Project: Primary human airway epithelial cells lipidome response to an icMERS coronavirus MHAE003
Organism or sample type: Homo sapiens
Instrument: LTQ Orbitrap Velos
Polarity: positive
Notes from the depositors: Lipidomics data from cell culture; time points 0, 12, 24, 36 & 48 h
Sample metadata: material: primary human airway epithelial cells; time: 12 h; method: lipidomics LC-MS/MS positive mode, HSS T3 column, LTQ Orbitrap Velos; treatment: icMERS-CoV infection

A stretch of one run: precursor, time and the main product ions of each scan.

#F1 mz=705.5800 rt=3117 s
184.073 100
185.077 27
186.078 13

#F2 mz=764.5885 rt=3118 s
184.239 2
577.825 2
578.763 13
579.726 10
580.755 39
582.736 2
624.654 7
667.726 3
705.893 4
706.813 14
707.794 100
709.608 2
747.938 6

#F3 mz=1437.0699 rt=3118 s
706.747 95
707.768 36
720.753 14
721.767 6
730.736 100
731.730 42
732.767 2
744.764 15
745.803 5
889.956 5
890.969 2
913.829 5
914.971 3
1377.347 4
1378.475 5

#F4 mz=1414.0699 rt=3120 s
706.756 88
707.734 100
708.714 26
720.778 13
721.758 15
722.805 3
889.846 4
890.861 7
891.902 2
1354.368 5
1355.343 3

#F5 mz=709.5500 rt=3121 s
184.109 100
185.086 34
186.097 18

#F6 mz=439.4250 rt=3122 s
98.094 5
115.112 100
140.150 7
141.181 4
153.163 12
156.200 2
171.201 70
185.147 57
185.782 5
200.243 33
383.365 6

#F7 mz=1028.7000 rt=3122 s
311.331 2
452.497 2
522.723 8
523.797 26
524.733 25
540.823 57
541.757 82
542.728 100
544.020 5
702.730 6
703.663 14
704.922 20
865.149 5
866.100 19
866.889 66
917.036 4
992.687 2
1011.180 10

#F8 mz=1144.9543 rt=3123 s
426.443 18
446.269 21
456.375 32
467.269 18
570.511 67
574.116 22
679.748 46
706.734 47
709.075 22
710.489 23
941.725 32
951.990 34
1004.226 29
1033.191 100
1042.666 24
1057.406 21
1082.168 59
1085.162 27
1085.904 22
1087.372 22
1125.326 20
1127.085 28

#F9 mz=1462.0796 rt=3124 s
706.726 84
707.721 33
720.821 13
721.802 5
731.788 4
756.761 100
757.767 42
770.791 16
771.783 6
889.823 4
940.017 7
1403.342 4
1404.440 5

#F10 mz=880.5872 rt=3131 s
278.225 15
283.352 29
306.205 21
360.322 13
601.736 36
603.739 59
625.785 17
628.823 12
640.586 12
758.898 14
768.940 18
820.304 33
821.109 13
822.766 35
823.887 12
824.889 12
845.010 12
849.120 12
851.990 17
862.799 100
865.686 35
871.642 12

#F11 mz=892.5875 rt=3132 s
309.335 14
583.673 8
599.898 9
601.822 12
603.965 9
626.755 10
642.167 8
650.713 7
652.644 11
706.981 11
707.810 7
724.695 19
780.986 23
796.953 7
817.962 9
818.840 10
857.893 8
860.919 16
864.195 11
873.885 15
874.936 100
875.967 29

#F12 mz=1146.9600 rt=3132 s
325.271 17
361.367 28
563.530 16
570.575 24
671.914 20
688.026 16
725.088 25
728.784 16
729.770 35
752.148 24
756.013 17
786.849 18
821.885 24
963.176 41
978.163 22
980.186 25
1008.164 60
1035.312 100
1060.426 19
1087.236 37
1115.269 22
1129.121 91

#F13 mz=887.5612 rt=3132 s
95.086 8
122.030 9
159.195 10
167.799 8
169.979 8
171.876 8
182.875 7
184.073 100
254.865 8
283.019 48
284.023 11
307.314 9
334.202 7
341.303 19
434.397 8
492.892 8
604.536 12
661.665 9
692.913 7

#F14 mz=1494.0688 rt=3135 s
706.791 91
707.851 47
708.810 20
709.750 18
720.902 13
721.809 14
782.863 7
785.052 19
786.852 66
787.931 100
788.823 93
799.841 9
803.010 14
873.836 7
889.852 9
1036.131 7
1328.422 9
1435.697 8
1450.312 12
1460.451 9
1476.541 10
1492.509 21

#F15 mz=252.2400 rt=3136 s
193.190 3
195.244 100
206.263 5
230.972 2

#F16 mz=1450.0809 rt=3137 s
706.725 95
707.704 37
720.753 13
721.782 3
744.753 100
745.783 47
758.810 15
759.781 7
889.925 5
890.889 2
927.841 8
929.086 3
1391.469 3
1392.358 4

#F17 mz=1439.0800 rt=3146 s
706.741 91
707.749 35
708.765 5
720.726 13
721.743 6
730.786 3
731.797 9
732.749 100
733.742 34
746.773 13
747.798 5
889.792 5
890.790 3
915.857 6
916.823 3
1379.370 4
1380.402 5

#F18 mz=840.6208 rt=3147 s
184.237 49
184.922 7
280.256 17
561.836 17
577.853 11
600.584 8
603.871 16
653.863 15
654.802 16
655.847 100
709.902 9
728.969 13
755.950 16
766.983 7
781.889 20
782.777 38
804.856 7
805.981 9
808.871 20
822.219 12
822.909 65
823.888 7

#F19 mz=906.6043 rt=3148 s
304.175 14
320.221 11
330.321 11
429.262 16
577.703 35
585.805 10
607.579 10
640.677 11
707.817 12
720.767 33
794.742 13
832.057 10
847.130 14
847.855 17
848.909 21
861.191 12
869.927 9
872.058 20
874.945 34
888.017 17
888.911 100
889.871 17

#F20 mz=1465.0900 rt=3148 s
706.746 25
707.719 49
708.734 32
709.779 8
721.846 5
722.906 6
731.789 3
732.782 100
733.740 43
746.867 11
747.845 5
756.755 25
757.769 51
758.741 40
759.762 9
771.812 5
772.846 6
890.942 3
915.908 3
941.935 5
1405.331 7
1406.330 3

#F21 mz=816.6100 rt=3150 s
184.138 42
184.867 7
478.466 3
561.727 7
603.812 2
629.793 11
630.809 17
631.792 100
632.596 3
675.800 2
731.770 20
758.882 2
798.192 2
798.888 16
800.040 2

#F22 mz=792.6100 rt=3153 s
95.086 5
125.856 3
135.116 3
143.046 3
146.981 4
182.015 3
184.073 100
185.077 10
232.033 4
233.069 17
246.087 5
338.678 2
369.354 3
464.326 3
609.483 5
746.718 3

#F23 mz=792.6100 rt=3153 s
184.072 16
509.554 6
522.664 9
573.741 20
599.828 5
603.845 5
605.808 49
606.786 25
607.740 100
608.381 6
609.641 16
633.799 6
634.781 5
647.745 17
651.883 15
707.837 14
733.627 45
734.843 16
746.817 5
750.086 5
774.787 68
775.895 5

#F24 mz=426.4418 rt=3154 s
97.101 3
142.123 2
296.332 2
300.327 6
310.312 3
327.381 3
354.371 5
366.373 11
396.419 10
398.433 4
408.420 100

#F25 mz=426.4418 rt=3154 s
111.111 6
142.153 8
179.225 5
235.058 5
298.895 6
305.997 5
323.398 4
338.734 4
355.826 3
363.739 3
366.654 21
369.444 7
373.393 4
378.707 7
380.664 31
384.816 8
391.663 15
392.923 5
398.690 21
409.423 100
411.154 3

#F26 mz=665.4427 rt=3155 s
113.058 4
128.942 4
184.073 100
185.077 9
301.981 5
308.870 4
334.205 5
347.863 4
366.055 6
440.329 5
477.370 8
526.450 4
571.890 5
577.481 5
595.627 5

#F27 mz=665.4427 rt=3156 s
184.082 35
491.067 6
495.850 7
519.807 6
522.789 12
523.759 8
533.758 10
534.883 8
553.682 7
563.790 7
581.581 8
591.760 8
605.868 11
607.701 25
608.689 65
609.599 84
619.805 10
629.938 14
630.805 11
646.836 87
647.759 100
648.747 22

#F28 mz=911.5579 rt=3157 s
283.073 48
283.721 4
629.728 26
650.724 3
651.701 100
669.675 5
724.782 3
725.724 5
740.688 5
879.867 4
893.948 5

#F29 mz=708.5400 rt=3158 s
184.073 100
185.077 24
186.078 10
708.544 4

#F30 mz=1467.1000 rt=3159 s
732.806 57
733.776 100
734.722 64
735.717 10
746.760 8
747.776 14
748.752 10
915.801 3
916.857 6
917.887 5
1407.330 5
1408.360 2

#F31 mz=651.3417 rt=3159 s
295.366 64
296.130 7
322.156 37
591.797 4
593.655 5
594.575 16
595.627 18
632.893 15
634.381 100

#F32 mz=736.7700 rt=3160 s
125.000 5
184.073 100
185.077 42
186.077 45
187.081 11

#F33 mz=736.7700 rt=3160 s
184.172 100
185.132 64
186.131 60
187.121 23
188.185 4
551.734 3
595.773 21
693.499 6
718.759 6
719.753 3

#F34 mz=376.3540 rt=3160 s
95.116 2
124.031 5
136.989 6
154.173 3
166.218 6
192.192 3
216.241 2
243.226 3
263.131 7
276.765 3
295.273 2
313.384 4
319.323 4
320.674 8
331.334 6
332.395 2
344.363 4
346.651 6
348.695 4
358.389 100
360.281 11
371.301 3

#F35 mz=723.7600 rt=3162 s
184.066 100
185.010 13
283.739 7
362.403 29
363.384 20
390.477 8
467.562 8
540.640 8
597.768 8
611.805 13
621.752 7
625.716 20
649.760 15
663.776 18
664.758 8
665.965 18
667.690 21
677.708 10
678.661 23
679.967 6
705.798 84
706.776 34

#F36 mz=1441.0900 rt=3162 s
706.728 56
707.742 96
708.753 63
709.733 11
720.766 7
721.764 13
722.780 9
732.757 54
733.779 100
734.785 71
735.735 13
746.768 8
747.788 14
748.772 12
890.069 2
890.882 6
891.823 5
916.841 5
917.897 6
1381.360 10
1382.471 4

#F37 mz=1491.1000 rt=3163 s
98.984 4
125.000 10
184.073 100
185.077 14
186.078 4

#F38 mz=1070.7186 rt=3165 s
498.560 3
566.726 10
584.719 100
585.471 4
745.674 3
746.843 21
756.967 2
757.840 3
908.797 37
909.740 2
913.037 3
1053.123 4

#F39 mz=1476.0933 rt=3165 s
706.809 4
732.788 92
733.807 40
744.789 100
745.835 43
746.843 13
747.865 6
758.872 13
759.810 7
770.913 3
915.875 4
917.005 3
927.965 4
928.949 2
1417.431 5
1418.503 3

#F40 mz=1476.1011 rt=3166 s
706.838 3
732.827 100
733.878 5
742.863 3
743.865 4
744.815 100
745.717 3
746.829 17
747.849 2
758.919 15
770.806 4
915.907 5
927.963 5
1109.994 4
1417.395 7

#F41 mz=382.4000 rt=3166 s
168.165 17
189.982 13
239.235 15
257.053 13
296.059 20
320.711 15
327.338 100
328.228 28
345.777 21
349.849 16
350.662 58
351.705 13
353.303 14
355.170 56

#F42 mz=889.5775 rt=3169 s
485.836 2
547.698 2
560.688 2
605.712 2
629.736 100
633.808 2
646.958 2
706.862 6
732.822 3
733.965 3
741.811 4
757.885 5
829.931 2
830.791 3
844.055 3
844.775 3
845.938 3
856.954 3
858.011 3
870.953 4
871.973 27
873.102 4

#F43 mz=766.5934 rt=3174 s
184.103 100
185.065 10
707.568 4
708.790 3
748.828 10
749.814 9

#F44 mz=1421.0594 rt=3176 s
690.728 100
704.769 11
732.756 68
733.857 4
746.808 9
873.928 3
915.870 8
1363.487 4

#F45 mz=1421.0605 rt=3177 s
449.405 5
640.340 5
688.687 51
689.714 32
703.505 13
707.972 5
714.720 7
732.058 13
732.805 100
733.651 25
734.457 6
747.045 6
754.880 12
837.031 5
872.860 11
915.674 9
916.782 7
1105.196 12
1221.318 6
1268.016 5
1361.072 6
1362.322 11

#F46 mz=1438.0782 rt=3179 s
705.824 12
706.738 76
720.708 13
732.751 100
733.838 8
746.790 10
889.966 6
915.849 16
916.875 7
1379.343 6

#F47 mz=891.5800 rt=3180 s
584.426 8
585.719 12
606.503 11
629.776 31
630.918 41
631.764 100
649.663 12
726.735 8
732.827 10
738.934 14
760.903 19
773.806 9
815.747 10
818.357 10
830.175 9
833.909 10
834.852 8
859.878 51
872.435 8
873.139 34
873.916 73
874.944 14

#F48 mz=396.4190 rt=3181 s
137.091 4
213.195 2
320.342 3
324.395 3
328.714 7
377.445 10
378.460 100
379.461 10

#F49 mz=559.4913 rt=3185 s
293.245 4
405.370 12
447.368 37
487.448 2
544.470 5
559.493 100

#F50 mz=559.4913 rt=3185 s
447.533 100
448.415 4
541.694 3
544.633 11

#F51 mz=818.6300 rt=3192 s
184.151 32
454.187 6
478.496 7
518.575 23
529.665 6
552.881 7
599.776 10
633.581 40
677.790 13
706.819 6
719.819 10
732.946 24
733.799 100
747.836 7
758.700 21
759.908 24
760.888 46
772.507 17
794.194 7
799.942 9
800.923 57
801.935 9

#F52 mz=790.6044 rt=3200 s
603.770 16
604.792 17
605.781 90
732.059 5
732.786 100
733.466 3
772.920 5

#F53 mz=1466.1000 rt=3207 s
705.831 2
706.802 4
707.881 4
732.769 89
733.773 100
734.771 23
746.789 14
747.801 15
748.821 3
758.798 5
759.774 8
760.808 5
915.835 4
916.889 6
942.931 5
943.904 4
1406.403 4
1407.465 2

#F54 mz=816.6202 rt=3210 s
155.092 2
184.217 60
184.899 6
513.546 4
552.555 2
580.890 3
610.935 3
629.985 3
630.724 19
631.703 100
632.473 3
634.102 7
653.720 2
706.985 5
718.882 4
758.882 53
759.768 3
760.804 2
799.021 8
799.873 3

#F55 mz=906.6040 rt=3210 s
341.198 25
363.770 21
575.795 41
588.775 29
603.939 86
604.704 21
609.877 28
613.979 28
629.935 36
668.392 25
700.874 21
738.861 25
770.134 20
775.986 23
839.948 26
846.992 38
855.029 33
876.950 26
888.181 21
889.109 100
890.034 62
894.660 29

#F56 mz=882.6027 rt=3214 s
282.338 19
308.221 58
309.265 29
476.476 31
504.599 22
568.541 19
586.637 18
603.639 19
613.627 28
616.711 24
696.765 78
707.809 38
741.864 25
742.777 28
744.500 21
769.979 34
796.632 21
822.525 50
850.917 28
864.030 19
864.779 100
865.639 56

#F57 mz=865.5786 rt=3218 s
583.577 2
605.813 2
680.846 3
732.791 13
733.713 37
734.756 100
847.726 11
848.873 3

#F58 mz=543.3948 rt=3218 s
375.208 11
412.452 5
431.271 100
487.333 35
543.396 3

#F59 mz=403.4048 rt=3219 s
107.107 22
123.157 100
137.175 98
149.113 30
150.150 15
179.215 44
191.237 45
206.082 16
207.259 45
247.996 28
271.053 23
276.339 23
283.345 30
284.303 24
291.344 27
304.093 20
329.309 100
330.058 19
341.763 19
361.196 31
375.408 31

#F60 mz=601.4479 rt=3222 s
410.668 6
412.690 5
413.672 5
428.701 29
429.724 11
442.702 13
443.686 6
456.695 9
457.653 5
459.500 7
470.720 6
475.492 17
488.677 5
543.709 13
544.793 11
545.624 16
564.814 10
565.830 8
566.732 5
582.739 69
583.731 100
584.663 13

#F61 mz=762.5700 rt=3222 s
125.000 2
184.073 100
185.077 23
186.078 24
187.081 5

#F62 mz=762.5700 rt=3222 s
184.111 52
185.168 15
186.113 15
187.102 5
577.713 100
621.753 6
744.948 3

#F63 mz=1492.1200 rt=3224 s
732.807 92
733.787 84
734.776 20
746.781 11
747.814 13
748.816 2
758.813 87
759.803 100
760.793 23
772.812 11
773.906 16
774.910 3
915.943 5
916.869 6
941.847 3
942.886 7
1432.471 7
1433.414 5
